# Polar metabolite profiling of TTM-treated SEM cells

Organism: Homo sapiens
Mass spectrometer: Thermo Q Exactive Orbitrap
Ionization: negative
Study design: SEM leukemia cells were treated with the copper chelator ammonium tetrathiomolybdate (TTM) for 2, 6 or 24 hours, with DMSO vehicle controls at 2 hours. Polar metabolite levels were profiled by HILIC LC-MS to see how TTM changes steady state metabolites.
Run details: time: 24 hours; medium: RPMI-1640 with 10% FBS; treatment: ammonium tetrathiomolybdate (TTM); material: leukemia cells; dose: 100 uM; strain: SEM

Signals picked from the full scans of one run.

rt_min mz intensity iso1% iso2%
7.39 193.007 4.8e5 - -
7.40 312.968 4.5e5 - -
7.42 104.990 2.1e6 - -
7.42 105.025 2.0e6 - -
7.42 296.062 1.1e6 - -
7.42 215.067 1.0e6 - -
7.42 353.072 4.8e5 - -
7.44 274.024 1.1e6 - -
7.44 318.044 9.0e5 - -
7.44 401.123 8.5e5 - -
7.44 101.005 8.3e5 - -
7.44 222.039 7.2e5 - -
7.44 272.077 3.7e5 - -
7.44 194.993 3.6e5 - -
7.46 131.015 2.0e6 - -
7.46 219.017 1.4e6 - -
7.46 301.037 7.9e5 - -
7.46 304.035 7.3e5 - -
7.46 130.019 7.0e5 - -
7.46 329.051 5.7e5 - -
7.46 354.067 4.5e5 - -
7.46 531.966 3.9e5 - -
7.46 191.024 3.9e5 - -
7.46 290.088 3.6e5 - -
7.48 187.072 2.0e6 - -
7.48 132.019 6.3e5 - -
7.48 170.046 4.1e5 - -
7.48 304.066 4.1e5 - -
7.48 283.045 3.9e5 - -
7.48 200.056 3.7e5 - -
7.48 332.975 3.5e5 - -
7.48 118.051 3.2e5 - -
7.48 632.059 3.2e5 - -
7.48 419.063 3.0e5 - -
7.50 426.034 1.4e6 - -
7.50 187.097 5.3e5 - -
7.50 408.956 5.1e5 - -
7.50 237.124 5.0e5 - -
7.50 118.014 4.8e5 - -
7.50 145.050 3.4e5 - -
7.52 331.979 6.6e5 - -
7.52 130.019 4.9e5 - -
7.52 105.034 4.2e5 - -
7.52 256.046 4.0e5 - -
7.52 340.034 3.8e5 - -
7.52 308.051 3.3e5 - -
7.54 292.066 1.7e6 - -
7.54 128.007 8.5e5 - -
7.54 171.102 6.0e5 - -
7.54 122.024 4.6e5 - -
7.54 320.068 4.3e5 - -
7.54 102.019 4.1e5 - -
7.54 198.040 4.1e5 - -
7.54 333.045 4.0e5 - -
7.54 390.048 3.9e5 - -
7.54 378.084 3.6e5 - -
7.54 378.115 3.6e5 - -
7.54 392.063 3.4e5 - -
7.54 242.066 3.0e5 - -
7.54 198.004 3.0e5 - -
7.54 428.049 2.8e5 - -
7.56 229.986 2.6e6 - -
7.56 297.008 2.5e6 - -
7.56 396.970 2.0e6 - -
7.56 287.040 1.3e6 - -
7.56 394.991 8.4e5 - -
7.56 251.040 8.1e5 - -
7.56 111.008 6.7e5 - -
7.56 105.049 6.5e5 - -
7.56 214.035 6.1e5 - -
7.56 300.072 5.4e5 - -
7.56 328.035 4.5e5 - -
7.56 261.025 3.7e5 - -
7.56 387.057 3.5e5 - -
7.56 173.082 2.6e5 - -
7.56 261.042 2.5e5 - -
7.58 265.056 2.0e6 - -
7.58 400.036 7.4e5 - -
7.58 296.012 7.1e5 - -
7.58 299.040 5.9e5 - -
7.58 276.072 5.2e5 - -
7.58 220.046 4.0e5 - -
7.58 415.068 3.9e5 - -
7.58 301.084 3.9e5 - -
7.58 345.082 3.7e5 - -
7.58 200.037 3.2e5 - -
7.58 376.057 2.8e5 - -
7.60 229.035 2.7e6 14 -
7.60 303.051 2.6e6 - -
7.60 319.067 2.1e6 - -
7.60 331.066 1.8e6 19 -
7.60 329.032 1.6e6 - -
7.60 320.042 1.6e6 - -
7.60 206.030 1.6e6 - -
7.60 322.058 1.2e6 - -
7.60 249.060 1.1e6 - -
7.60 331.047 1.0e6 - -
7.60 616.086 9.7e5 - -
7.60 276.052 9.4e5 - -
7.60 192.039 9.2e5 - -
